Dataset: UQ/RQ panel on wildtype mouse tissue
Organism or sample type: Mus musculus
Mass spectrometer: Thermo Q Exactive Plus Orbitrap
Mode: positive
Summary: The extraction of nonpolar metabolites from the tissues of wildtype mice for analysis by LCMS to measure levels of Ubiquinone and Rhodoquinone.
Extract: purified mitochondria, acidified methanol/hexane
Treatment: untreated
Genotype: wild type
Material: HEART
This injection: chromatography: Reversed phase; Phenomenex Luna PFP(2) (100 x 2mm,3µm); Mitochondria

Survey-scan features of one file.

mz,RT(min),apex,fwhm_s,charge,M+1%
926.530,3.53,2.3e4,11,-,-
800.622,3.55,2.0e4,22,-,-
752.551,3.57,2.0e4,14,-,-
842.551,3.58,1.6e4,10,-,-
903.586,3.59,2.5e4,6,-,-
748.624,3.59,2.2e4,7,-,-
864.567,3.60,2.2e4,7,-,-
874.745,3.61,1.8e4,4,-,-
833.593,3.61,1.4e4,27,-,-
862.532,3.62,1.9e4,7,-,-
927.524,3.62,1.7e4,42,-,-
749.534,3.66,1.5e4,10,-,-
926.521,3.69,2.5e4,24,-,-
854.579,3.69,1.9e4,49,-,-
941.490,3.77,1.8e4,14,-,-
862.548,3.78,1.9e4,43,-,-
834.243,3.79,2.2e4,15,-,-
875.729,3.81,1.6e4,9,-,-
878.567,3.82,1.9e4,26,-,-
862.528,3.82,1.6e4,8,-,-
864.556,3.84,2.6e4,14,-,-
903.591,3.84,2.5e4,6,-,-
860.511,3.84,2.3e4,46,-,-
865.575,3.85,2.8e4,65,1,58
799.558,3.86,1.4e4,4,-,-
891.589,3.87,1.9e4,16,-,-
633.583,3.87,1.4e4,25,-,-
914.763,3.88,1.4e4,10,-,-
601.526,3.89,2.5e4,35,-,-
868.602,3.89,2.2e4,9,-,-
702.536,3.90,2.3e4,7,-,-
908.634,3.90,2.0e4,6,-,-
928.586,3.90,2.0e4,16,-,-
709.513,3.90,1.9e4,5,-,-
877.549,3.90,1.8e4,13,-,-
881.611,3.91,2.6e4,27,-,-
864.545,3.91,2.5e4,5,-,-
842.543,3.91,2.1e4,7,-,-
922.717,3.91,1.8e4,6,-,-
802.666,3.91,1.6e4,7,-,-
872.631,3.92,2.3e4,12,-,-
601.515,3.92,2.1e4,9,-,-
913.574,3.92,1.4e4,17,-,-
631.557,3.93,2.8e4,161,-,-
903.592,3.93,2.7e4,3,-,-
845.609,3.93,1.9e4,6,-,-
860.528,3.95,2.1e4,4,-,-
954.784,3.95,1.7e4,5,-,-
852.643,3.95,1.6e4,5,-,-
931.529,3.95,1.6e4,6,-,-
689.511,3.95,1.5e4,6,-,-
855.578,3.95,1.4e4,18,-,-
740.536,3.96,2.3e4,9,-,-
908.625,3.96,1.7e4,6,-,-
758.800,3.96,1.5e4,9,-,-
966.474,3.96,1.5e4,9,-,-
822.597,3.97,1.6e4,5,-,-
930.604,3.98,1.9e4,21,-,-
795.581,3.98,1.9e4,8,-,-
758.855,3.99,2.0e4,15,-,-
719.549,3.99,1.8e4,12,-,-
714.520,3.99,1.7e4,6,-,-
932.627,3.99,1.5e4,8,-,-
976.777,4.00,2.3e4,11,-,-
825.611,4.00,2.2e4,10,-,-
828.669,4.00,2.0e4,11,-,-
856.685,4.00,1.7e4,9,-,-
831.671,4.00,1.6e4,13,-,-
799.582,4.00,1.6e4,6,-,-
777.563,4.01,3.3e4,10,1,72
820.606,4.01,2.7e4,11,-,-
847.630,4.01,2.7e4,34,-,-
743.556,4.01,2.6e4,17,-,-
799.562,4.01,2.2e4,10,-,-
741.541,4.01,1.6e4,5,-,-
721.558,4.01,1.5e4,6,-,-
950.750,4.01,1.5e4,8,-,-
879.508,4.01,1.5e4,5,-,-
940.785,4.02,2.7e4,4,1,61
771.582,4.03,3.2e4,13,-,-
844.654,4.03,3.2e4,9,-,-
801.659,4.03,2.7e4,3,-,-
885.754,4.03,2.2e4,9,-,-
701.522,4.03,1.9e4,6,-,-
870.695,4.03,1.8e4,9,1,74
912.769,4.03,1.7e4,10,-,-
915.762,4.03,1.6e4,10,-,-
613.514,4.03,1.5e4,11,-,-
892.679,4.04,3.0e4,11,-,-
978.788,4.04,2.9e4,9,1,54
852.658,4.04,2.7e4,9,-,-
754.554,4.04,2.7e4,6,-,-
954.795,4.04,2.3e4,7,-,-
686.399,4.04,2.0e4,4,-,-
864.646,4.04,2.0e4,5,-,-
858.729,4.04,1.7e4,9,-,-
834.252,4.04,1.7e4,3,-,-
848.644,4.05,3.1e4,10,-,-
820.622,4.05,3.0e4,2,-,-
860.744,4.05,1.9e4,8,1,47
898.732,4.05,1.8e4,12,-,-
753.540,4.06,2.8e4,7,-,-
896.674,4.06,2.1e4,3,-,-
622.442,4.06,2.0e4,10,-,-
608.471,4.06,1.9e4,4,-,-
779.567,4.06,1.6e4,6,-,-
605.399,4.06,1.6e4,4,-,-
662.405,4.06,1.5e4,7,-,-
952.579,4.07,2.1e4,9,1,70
853.653,4.07,1.7e4,10,-,-
852.429,4.07,1.5e4,7,-,-
938.444,4.08,2.6e4,3,-,-
826.635,4.08,2.6e4,5,-,-
864.518,4.08,2.5e4,9,-,-
604.375,4.08,2.1e4,4,-,-
668.494,4.08,1.6e4,4,-,-
881.637,4.08,1.6e4,4,-,-
669.417,4.08,1.6e4,9,-,-
756.569,4.09,3.3e4,9,-,-
854.596,4.09,3.2e4,6,-,-
612.177,4.09,3.0e4,3,-,-
892.657,4.09,2.5e4,4,-,-
820.487,4.09,2.0e4,6,1,48
842.537,4.09,2.0e4,4,-,-
613.170,4.09,1.9e4,2,-,-
803.607,4.09,1.6e4,4,-,-
833.438,4.10,3.3e4,7,-,-
908.541,4.10,3.0e4,5,-,-
675.499,4.10,2.6e4,14,-,-
667.472,4.10,1.7e4,6,2,50
724.040,4.10,1.5e4,14,-,-
819.471,4.10,1.5e4,6,-,-
649.492,4.11,3.3e4,6,-,-
638.657,4.11,2.9e4,12,-,-
646.472,4.11,2.6e4,10,-,-
754.535,4.11,2.3e4,4,-,-
805.608,4.11,2.3e4,6,-,-
861.503,4.11,1.8e4,6,-,-
637.389,4.11,1.4e4,13,-,-
630.459,4.12,2.6e4,6,-,-
643.371,4.12,2.5e4,4,-,-
778.214,4.12,2.5e4,4,-,-
780.218,4.12,1.9e4,3,-,-
881.282,4.12,1.5e4,3,-,-
771.571,4.13,2.6e4,6,-,-
618.412,4.13,2.1e4,4,-,-
850.649,4.13,2.0e4,6,-,-
713.432,4.13,1.9e4,6,-,-
623.457,4.13,1.8e4,11,-,-
932.660,4.13,1.6e4,4,-,-
865.654,4.13,1.4e4,7,-,-
617.468,4.15,2.9e4,10,-,-
826.613,4.15,2.4e4,4,-,-
650.485,4.15,2.1e4,7,-,-
605.469,4.15,1.9e4,7,-,-
855.606,4.15,1.8e4,6,-,-
846.637,4.16,3.3e4,6,1,58
964.726,4.16,2.6e4,9,-,-
754.513,4.16,2.1e4,2,-,-
921.718,4.16,2.0e4,6,-,-
891.661,4.16,2.0e4,20,-,-
685.510,4.16,1.7e4,7,-,-
725.541,4.16,1.4e4,6,-,-
749.547,4.17,2.9e4,3,-,-
630.610,4.17,2.7e4,5,-,-
710.492,4.17,2.7e4,7,-,-
868.147,4.17,2.3e4,13,-,-
958.701,4.17,1.7e4,4,-,-
942.651,4.17,1.6e4,7,-,-
740.553,4.18,3.3e4,9,-,-
696.514,4.18,2.9e4,5,-,-
743.566,4.18,2.8e4,6,-,-
831.631,4.18,2.7e4,9,-,-
679.008,4.18,2.2e4,14,-,-
631.463,4.18,2.2e4,7,-,-
727.548,4.18,2.0e4,10,-,-
853.598,4.18,1.9e4,6,-,-
967.661,4.18,1.7e4,7,-,-
605.958,4.18,1.5e4,4,-,-
933.663,4.18,1.4e4,7,-,-
782.082,4.18,1.4e4,7,-,-
948.727,4.19,3.0e4,17,-,-
862.654,4.19,3.0e4,20,-,-
753.493,4.19,2.9e4,6,-,-
854.573,4.19,2.9e4,6,-,-
837.624,4.19,2.8e4,4,-,-
683.518,4.19,2.8e4,10,-,-
861.475,4.19,2.7e4,6,-,-
968.685,4.19,2.7e4,7,-,-
747.545,4.19,2.6e4,4,-,-
882.645,4.19,2.6e4,7,-,-
721.478,4.19,2.4e4,4,-,-
963.584,4.19,2.3e4,4,-,-
676.517,4.19,2.3e4,3,-,-
631.470,4.19,2.2e4,10,-,-
910.676,4.19,2.2e4,2,-,-
930.667,4.19,2.1e4,6,-,-
881.138,4.19,2.1e4,3,-,-
969.674,4.19,1.9e4,7,-,-
634.982,4.19,1.9e4,14,-,-
951.664,4.19,1.8e4,6,-,-
862.497,4.19,1.8e4,17,-,-
649.985,4.19,1.8e4,12,-,-
972.712,4.19,1.5e4,10,-,-
899.644,4.19,1.5e4,8,-,-
705.498,4.20,3.2e4,12,-,-
872.625,4.20,2.7e4,4,1,75
671.506,4.20,2.7e4,10,-,-
710.593,4.20,2.6e4,10,1,60
845.641,4.20,2.6e4,3,-,-
737.049,4.20,2.5e4,9,-,-
727.562,4.20,2.5e4,5,-,-
767.518,4.20,2.4e4,14,-,-
897.163,4.20,1.9e4,12,-,-
914.642,4.20,1.9e4,4,-,-
916.654,4.20,1.8e4,7,-,-
852.113,4.21,2.9e4,4,-,-
713.546,4.21,1.5e4,8,-,-
664.005,4.21,1.5e4,9,-,-
655.495,4.22,2.2e4,15,-,-
818.472,4.22,2.2e4,7,-,-
641.482,4.22,1.9e4,5,-,-
939.512,4.23,3.1e4,6,-,-
729.551,4.23,3.1e4,12,-,-
624.561,4.23,2.9e4,6,-,-
779.587,4.23,2.7e4,16,-,-
605.409,4.23,2.6e4,18,-,-
609.495,4.23,2.1e4,3,-,-
954.700,4.23,1.9e4,4,-,-
951.643,4.23,1.9e4,4,-,-
969.686,4.23,1.9e4,7,-,-
990.709,4.23,1.6e4,6,-,-
685.203,4.23,1.6e4,18,-,-
825.651,4.23,1.6e4,3,-,-
921.702,4.23,1.5e4,6,-,-
940.528,4.23,1.4e4,5,-,-
639.558,4.23,1.4e4,7,-,-
781.605,4.24,3.0e4,3,-,-
874.630,4.24,2.9e4,14,-,-
882.667,4.24,2.9e4,4,-,-
854.240,4.24,2.7e4,2,-,-
897.674,4.24,2.6e4,3,-,-
604.972,4.24,2.5e4,13,-,-
866.659,4.24,2.5e4,7,-,-
878.652,4.24,2.0e4,18,-,-
620.968,4.24,1.8e4,5,-,-
880.294,4.24,1.8e4,4,-,-
947.696,4.24,1.7e4,9,-,-
618.480,4.25,3.2e4,16,-,-
925.672,4.25,3.2e4,15,1,72
801.605,4.25,2.6e4,10,-,-
607.394,4.25,2.5e4,3,-,-
885.673,4.25,2.2e4,10,-,-
972.733,4.25,1.7e4,11,-,-
884.683,4.26,3.3e4,7,1,78
865.646,4.26,2.5e4,7,-,-
718.531,4.26,2.2e4,6,-,-
906.684,4.26,1.8e4,9,-,-
821.601,4.26,1.8e4,6,-,-
742.064,4.26,1.7e4,18,-,-
872.634,4.26,1.6e4,3,-,-
959.694,4.26,1.5e4,4,-,-
605.529,4.26,1.5e4,5,-,-
837.604,4.27,3.1e4,6,-,-
835.594,4.27,3.1e4,9,-,-
632.637,4.27,3.0e4,15,-,-
845.627,4.27,2.5e4,10,-,-
863.634,4.27,2.3e4,12,-,-
992.732,4.27,2.1e4,14,-,-
849.630,4.27,2.0e4,21,-,-
913.711,4.27,1.9e4,4,-,-
646.491,4.27,1.7e4,5,-,-
932.657,4.27,1.7e4,4,-,-
715.562,4.28,3.3e4,4,-,-
910.683,4.28,3.3e4,8,-,-
839.649,4.28,2.6e4,8,-,-
888.642,4.28,2.4e4,10,-,-
795.093,4.28,2.3e4,4,-,-
938.694,4.28,2.2e4,3,-,-
890.648,4.28,1.7e4,7,-,-
611.514,4.28,1.4e4,6,-,-
762.594,4.29,3.2e4,7,-,-
630.499,4.29,3.1e4,13,-,-
819.601,4.29,2.7e4,14,-,-
859.642,4.29,2.7e4,9,-,-
791.540,4.29,2.7e4,10,-,-
854.563,4.29,2.4e4,5,-,-
929.660,4.29,2.3e4,3,-,-
803.594,4.29,2.2e4,2,-,-
797.625,4.29,1.9e4,9,-,-
623.542,4.29,1.6e4,9,-,-
738.632,4.30,3.3e4,9,-,-
912.704,4.30,3.1e4,8,-,-
752.645,4.30,3.0e4,4,-,-
881.137,4.30,2.9e4,4,2,146
818.604,4.30,2.9e4,6,-,-
879.598,4.30,2.8e4,12,-,-
801.616,4.30,2.6e4,11,-,-
696.621,4.30,2.3e4,5,-,-
908.690,4.30,2.2e4,10,-,-
825.674,4.30,1.9e4,15,-,-
855.589,4.30,1.9e4,7,-,-
754.620,4.30,1.8e4,5,-,-
915.685,4.30,1.8e4,9,-,-
896.159,4.30,1.6e4,9,-,-
941.722,4.30,1.5e4,4,-,-
975.709,4.30,1.4e4,5,-,-
699.539,4.31,3.2e4,4,-,-
799.607,4.31,3.1e4,7,-,-
789.627,4.31,3.0e4,7,-,-
713.555,4.31,3.0e4,12,-,-
826.660,4.31,2.4e4,6,-,-
856.680,4.31,1.8e4,7,-,-
606.451,4.31,1.7e4,3,-,-
910.166,4.32,1.9e4,12,-,-
637.557,4.32,1.7e4,6,-,-
666.459,4.32,1.6e4,14,-,-
796.541,4.33,3.3e4,17,-,-
842.669,4.33,2.9e4,9,-,-
745.593,4.33,2.7e4,7,-,-
654.581,4.33,2.7e4,6,-,-
869.692,4.33,2.6e4,8,-,-
911.700,4.33,2.4e4,9,-,-
892.680,4.33,2.3e4,7,-,-
649.440,4.33,2.3e4,4,-,-
736.521,4.33,2.3e4,5,-,-
627.493,4.33,2.1e4,9,-,-
931.698,4.33,2.1e4,10,-,-
669.525,4.33,2.1e4,20,-,-
798.646,4.33,2.0e4,9,-,-
976.719,4.33,1.9e4,10,-,-
619.418,4.33,1.7e4,4,-,-
947.722,4.33,1.7e4,10,-,-
752.056,4.33,1.5e4,10,-,-
771.076,4.33,1.4e4,7,-,-
669.417,4.34,3.2e4,16,-,-
820.611,4.34,3.1e4,13,1,66
859.659,4.34,2.8e4,5,-,-
873.642,4.34,2.7e4,13,-,-
713.430,4.34,2.6e4,3,-,-
872.640,4.34,2.4e4,10,-,-
655.382,4.34,2.3e4,17,-,-
724.620,4.34,2.2e4,4,-,-
834.601,4.34,2.1e4,12,-,-
989.699,4.34,2.0e4,14,-,-
975.737,4.34,1.8e4,4,-,-
980.734,4.34,1.8e4,13,-,-
606.535,4.34,1.7e4,6,-,-
787.094,4.34,1.6e4,8,-,-
737.487,4.34,1.5e4,3,-,-
937.708,4.34,1.5e4,4,-,-
984.741,4.34,1.5e4,6,-,-
991.720,4.34,1.5e4,4,-,-
646.514,4.34,1.5e4,6,-,-
988.700,4.34,1.5e4,16,-,-
838.121,4.34,1.4e4,12,-,-
902.672,4.36,3.3e4,14,-,-
843.635,4.36,3.2e4,8,-,-
734.549,4.36,3.2e4,3,-,-
721.569,4.36,2.8e4,5,-,-
710.622,4.36,2.6e4,11,-,-
913.720,4.36,2.6e4,21,-,-
912.716,4.36,2.5e4,12,-,-
940.739,4.36,2.3e4,10,1,70
617.466,4.36,2.3e4,6,-,-
649.539,4.36,2.2e4,7,-,-
907.635,4.36,2.1e4,4,-,-
883.700,4.36,2.1e4,6,-,-
809.104,4.36,2.0e4,12,-,-
930.703,4.36,2.0e4,4,-,-
699.408,4.36,2.0e4,26,-,-
743.069,4.36,2.0e4,10,-,-
967.687,4.36,1.9e4,9,-,-
649.433,4.36,1.8e4,5,-,-
751.061,4.36,1.8e4,9,-,-
722.040,4.36,1.7e4,20,-,-
841.662,4.36,1.6e4,12,-,-
932.688,4.36,1.5e4,10,-,-
664.007,4.36,1.5e4,4,-,-
765.518,4.36,1.5e4,5,-,-
955.723,4.36,1.4e4,8,-,-
650.557,4.37,3.1e4,12,-,-
620.534,4.37,2.4e4,14,-,-
888.656,4.37,2.3e4,9,-,-
725.521,4.37,2.0e4,4,-,-
854.695,4.37,2.0e4,12,-,-
916.680,4.37,1.8e4,4,-,-
830.116,4.37,1.7e4,7,1,74
933.694,4.37,1.7e4,6,-,-
756.064,4.37,1.6e4,12,-,-
945.708,4.37,1.6e4,13,-,-
723.034,4.37,1.4e4,3,-,-
775.582,4.38,3.0e4,7,-,-
922.715,4.38,3.0e4,12,-,-
706.514,4.38,2.6e4,4,-,-
763.567,4.38,2.2e4,8,-,-
792.668,4.38,1.9e4,8,-,-
780.084,4.38,1.9e4,6,-,-
875.658,4.38,1.8e4,7,-,-
616.587,4.38,1.6e4,4,-,-
